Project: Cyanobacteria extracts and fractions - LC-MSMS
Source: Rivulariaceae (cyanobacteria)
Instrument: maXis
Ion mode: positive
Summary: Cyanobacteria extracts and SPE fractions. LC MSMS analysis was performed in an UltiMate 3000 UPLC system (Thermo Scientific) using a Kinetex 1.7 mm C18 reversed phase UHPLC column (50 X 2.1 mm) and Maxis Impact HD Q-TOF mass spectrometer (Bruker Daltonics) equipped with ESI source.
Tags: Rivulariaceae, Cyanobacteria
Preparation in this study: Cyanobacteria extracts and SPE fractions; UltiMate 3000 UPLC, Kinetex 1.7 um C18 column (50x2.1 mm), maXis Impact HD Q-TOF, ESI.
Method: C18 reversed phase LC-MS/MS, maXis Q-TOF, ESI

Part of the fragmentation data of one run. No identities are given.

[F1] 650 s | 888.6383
>60%: 888.6382. 5-25%: 355.0597	429.0821. <5%: 359.0201	299.0513	341.0103	221.0648	356.0583	239.0768	803.0831.

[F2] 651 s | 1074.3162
>60%: 355.0609. 25-60%: 371.0919	429.0812	359.0199	299.0489	356.0617. 5-25%: 445.1146	357.0591	430.0842	372.0941.

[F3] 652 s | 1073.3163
>60%: 355.0602. 25-60%: 371.0919	356.0603	359.0193	429.0817	299.0497. 5-25%: 357.0596	445.1140	372.0921	430.0821.

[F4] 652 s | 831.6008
>60%: 831.6010. 25-60%: 802.5818. 5-25%: 803.0840	829.5876	830.0863. <5%: 467.3067	803.5859	323.2799	142.9115	692.5462.

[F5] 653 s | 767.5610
>60%: 767.5576. 5-25%: 764.5496	765.5535	765.0482	764.0436. <5%: 765.5020	766.0494	763.5509	311.2784	765.6428.

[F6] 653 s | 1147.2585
>60%: 541.1183	1077.2686	1079.2670	1078.2694. 25-60%: 542.1177	1080.2711	581.1110	543.1168	467.0970	615.1371.

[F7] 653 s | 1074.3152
>60%: 355.0604. 25-60%: 371.0925	359.0195	356.0609	429.0835	299.0482. 5-25%: 357.0590	445.1142	430.0833	372.0916.

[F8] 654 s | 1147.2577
>60%: 541.1188	1078.2715	1077.2708	1079.2671. 25-60%: 542.1209	1080.2731	615.1380	581.1125	543.1176	467.0956.

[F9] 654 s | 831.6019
>60%: 831.6008. 5-25%: 802.5811	803.0843	830.0899	323.2834	829.5856. <5%: 142.9141	175.1089	803.5780	772.5532.

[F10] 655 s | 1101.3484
>60%: 541.1188. 25-60%: 542.1169	467.0977	543.1171	615.1381	239.0775	581.1125. 5-25%: 299.0490	616.1395	355.0608.

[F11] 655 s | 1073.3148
>60%: 355.0602. 25-60%: 371.0922	429.0821	359.0197	299.0486	356.0610. 5-25%: 357.0589	372.0934	445.1146	430.0827.

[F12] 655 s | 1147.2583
>60%: 541.1192	1078.2715	1077.2717	1079.2686. 25-60%: 542.1192	581.1123	615.1381	1080.2672	543.1167	467.0955.

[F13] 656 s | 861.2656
>60%: 861.2649	859.6152. 25-60%: 858.6071	859.1086. <5%: 583.3910	841.5855	438.2806	497.3346	670.4531	157.0977.

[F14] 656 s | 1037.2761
>60%: 355.0597	299.0493	239.0780. 25-60%: 359.0189	356.0605	429.0828	221.0657	225.0253. 5-25%: 149.0201	300.0489.

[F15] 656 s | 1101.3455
>60%: 541.1194	542.1186. 25-60%: 355.0627	543.1193	581.1116	467.0958. 5-25%: 615.1412	239.0776	616.1424	468.0970.

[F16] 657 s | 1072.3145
>60%: 355.0601. 25-60%: 371.0921	429.0824	359.0191	356.0608	299.0493. 5-25%: 357.0592	445.1141	372.0920	430.0824.

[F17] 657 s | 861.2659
>60%: 861.2659	859.6151. 25-60%: 859.1107	858.6103. <5%: 438.2866	175.1107	554.3735	467.8011	467.3051	554.8740.

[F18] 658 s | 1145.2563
>60%: 541.1181	1077.2712	1078.2711. 25-60%: 1079.2668	542.1178	1080.2721	615.1372	581.1110	543.1151. 5-25%: 467.0935.

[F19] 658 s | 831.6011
>60%: 831.6025. 5-25%: 803.0834	802.5832. <5%: 830.0861	829.5895	323.2867	142.9141	692.5320	772.5505	324.2855.

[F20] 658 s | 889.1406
>60%: 889.1404. 5-25%: 887.6321. <5%: 321.2694	117.0626	886.6451	186.1036	887.1531	447.2855	215.1263	803.0840.

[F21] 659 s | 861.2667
>60%: 861.2672. 25-60%: 859.6147	859.1125	858.6085. <5%: 496.3282	438.2815	467.3051	409.2626	554.3697	186.1021.

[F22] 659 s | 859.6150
>60%: 859.6172. 5-25%: 467.3049. <5%: 496.3255	554.3699	447.2852	525.3461	175.1105	380.2397	612.4127	795.5499.

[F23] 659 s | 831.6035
>60%: 831.6016. 5-25%: 802.5792	803.0819. <5%: 829.5895	830.0862	142.9123	323.2812	164.8983	692.5334	233.1600.

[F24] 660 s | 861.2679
>60%: 861.2676. 25-60%: 859.6172. 5-25%: 859.1115	858.6083. <5%: 409.2591	554.3660	525.3478	467.3062	496.3260	525.8500.

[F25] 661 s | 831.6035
>60%: 831.6029. 5-25%: 802.5799. <5%: 803.0864	830.0945	829.5897	323.2835	692.5280	142.9137	117.0618	772.5538.

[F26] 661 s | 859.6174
>60%: 859.6170. 5-25%: 496.3274	409.2631. <5%: 525.3470	467.3031	583.9019	467.8030	554.3707	438.2809	583.3926.

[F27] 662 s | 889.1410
>60%: 889.1407. 5-25%: 887.6331. <5%: 321.2677	186.1035	886.6530	886.6126	375.2726	887.1316	563.3729.

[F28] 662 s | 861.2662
>60%: 861.2665. 25-60%: 859.6172. 5-25%: 859.1136	858.6091. <5%: 409.2597	467.3028	438.2817	525.3521	380.2354	117.0622.

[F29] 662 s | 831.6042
>60%: 831.6035. <5%: 802.5801	803.0891	829.5901	830.0949	323.2830	142.9135	175.1106	692.5287	324.2928.

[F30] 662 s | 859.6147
>60%: 859.6177. 5-25%: 496.3278	438.2807. <5%: 554.8799	583.3916	525.3498	467.3091	175.1105	496.8341	186.1034.

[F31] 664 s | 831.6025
>60%: 831.6021. <5%: 802.5801	829.5864	803.0850	830.0945	323.2828	142.9126	324.2870	186.1022	233.1587.

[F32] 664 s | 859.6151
>60%: 859.6166. 5-25%: 496.3242	583.3920. <5%: 389.2424	554.3705	496.8233	467.3087	380.2350	409.2569	525.8494.

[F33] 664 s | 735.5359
>60%: 735.5337. 5-25%: 142.9128. <5%: 323.2828	733.5003	732.8366	733.1696	733.5505	733.8292	325.2973	614.5742.

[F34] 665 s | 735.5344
>60%: 735.5344. 5-25%: 142.9128. <5%: 323.2837	732.8484	733.1729	324.2875	733.8528	733.5091	325.2964	614.5818.

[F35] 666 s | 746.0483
>60%: 746.0468. 5-25%: 744.5258. <5%: 142.9135	744.1942	607.4241	743.5220	325.2961	545.3656	158.9395	742.6171.

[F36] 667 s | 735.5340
>60%: 735.5331. 5-25%: 142.9125. <5%: 733.5083	323.2854	732.8326	733.1685	733.8325	614.5970	226.9337	325.2934.

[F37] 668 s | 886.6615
>60%: 861.2679	861.5995. 25-60%: 860.9329	861.9333	321.2678. 5-25%: 862.2595	175.1114	157.0797	186.1015	375.2720.

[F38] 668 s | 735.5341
>60%: 735.5336. 5-25%: 142.9127. <5%: 323.2824	733.5439	733.5050	614.5821	325.2977	732.8376	594.4004	157.0973.

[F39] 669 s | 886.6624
>60%: 861.6016	861.2697	860.9301. 25-60%: 861.9388	321.2681	117.0615	175.1104	186.1029	404.2943. 5-25%: 505.3311.

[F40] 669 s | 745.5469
>60%: 745.5461. 5-25%: 678.5988. <5%: 743.5188	142.9118	325.2971	117.0628	283.2486	516.3428	175.1081	744.0272.

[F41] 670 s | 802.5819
>60%: 802.5820. <5%: 734.5355	323.2820	735.5381	447.2917	117.0639.

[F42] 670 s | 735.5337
>60%: 735.5341. 5-25%: 142.9127. <5%: 323.2849	733.5336	177.0999	226.9347	614.5895	115.0445	732.8271	371.2300.

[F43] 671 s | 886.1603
>60%: 861.2659	861.6008	860.9318	861.9354. 25-60%: 321.2673	175.1104	886.1620	233.1573	157.0787. 5-25%: 117.0619.

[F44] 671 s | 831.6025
>60%: 831.6021. <5%: 323.2821	117.0617	802.5870	175.1097	233.1562	830.0900	829.6105	829.1223.

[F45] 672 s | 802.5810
>60%: 802.5804. <5%: 323.2834	734.5336	117.0620	142.9111	735.5418	175.1105	800.5591.

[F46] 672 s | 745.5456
>60%: 745.5460. 5-25%: 678.6060	679.6039. <5%: 325.2982	142.9109	742.6079	742.5225	742.6838	743.5428	607.4285.

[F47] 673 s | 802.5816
>60%: 802.5817. <5%: 734.5409	735.5341	323.2835	661.4543	233.1570	799.2068	186.1023	142.9113	389.2438.

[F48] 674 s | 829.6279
>60%: 323.2841. 25-60%: 142.9117	691.5262	117.0613	175.1118	164.8962	157.0788	447.2875. 5-25%: 233.1553	505.3285.

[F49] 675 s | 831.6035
>60%: 831.6033. <5%: 323.2838	117.0618	830.0887	175.1090	829.6154	157.0780	142.9133	186.1036.

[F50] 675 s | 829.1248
>60%: 323.2830. 25-60%: 142.9133	691.5330	175.1105	117.0610	324.2899	232.8929	447.2840. 5-25%: 186.1020	690.4767.

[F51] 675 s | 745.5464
>60%: 745.5468. 5-25%: 678.6024	679.6046. <5%: 743.5186	142.9128	117.0611	429.2762	607.4325	283.2477	458.2928.

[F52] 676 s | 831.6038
>60%: 831.6034. <5%: 323.2820	117.0617	324.2858	175.1096	829.5932	186.1017	830.0917.

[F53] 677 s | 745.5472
>60%: 745.5465. 5-25%: 678.6008. <5%: 743.5251	679.6078	607.4354	742.5421	226.9302	709.3737	603.4050	619.5657.

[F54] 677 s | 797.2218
>60%: 797.2187. 25-60%: 793.5751. 5-25%: 794.0815	794.5751	323.2802	795.5604	117.0621	487.3184	734.5364	545.3561.

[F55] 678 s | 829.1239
>60%: 323.2843	117.0618. 25-60%: 175.1096	186.1030	691.5293	142.9118	324.2863	829.1273	505.3309	233.1580.

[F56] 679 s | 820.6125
>60%: 816.8995	818.5915	819.0948	817.2368	323.2842	817.5753. 25-60%: 816.5670. 5-25%: 142.9144	447.2906	817.8944.

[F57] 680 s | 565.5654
>60%: 282.2658	310.2983. 5-25%: 311.3037	327.3245	299.2932	283.2714	309.3147	281.2819	565.5643	226.9342.

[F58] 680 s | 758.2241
>60%: 299.0490. 25-60%: 359.0192	142.9133	415.0299	281.0366	355.0597	239.0784	503.1050	149.0199	300.0493.

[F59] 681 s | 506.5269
>60%: 268.2857	506.5268. 5-25%: 269.2889	256.2496	239.2211. <5%: 111.0861	97.0713	198.2037	394.3955	109.0697.

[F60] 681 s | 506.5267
>60%: 506.5260	268.2852. 5-25%: 269.2881	256.2485	437.1894. <5%: 239.2201	97.0707	167.9700	83.0505	128.1197.
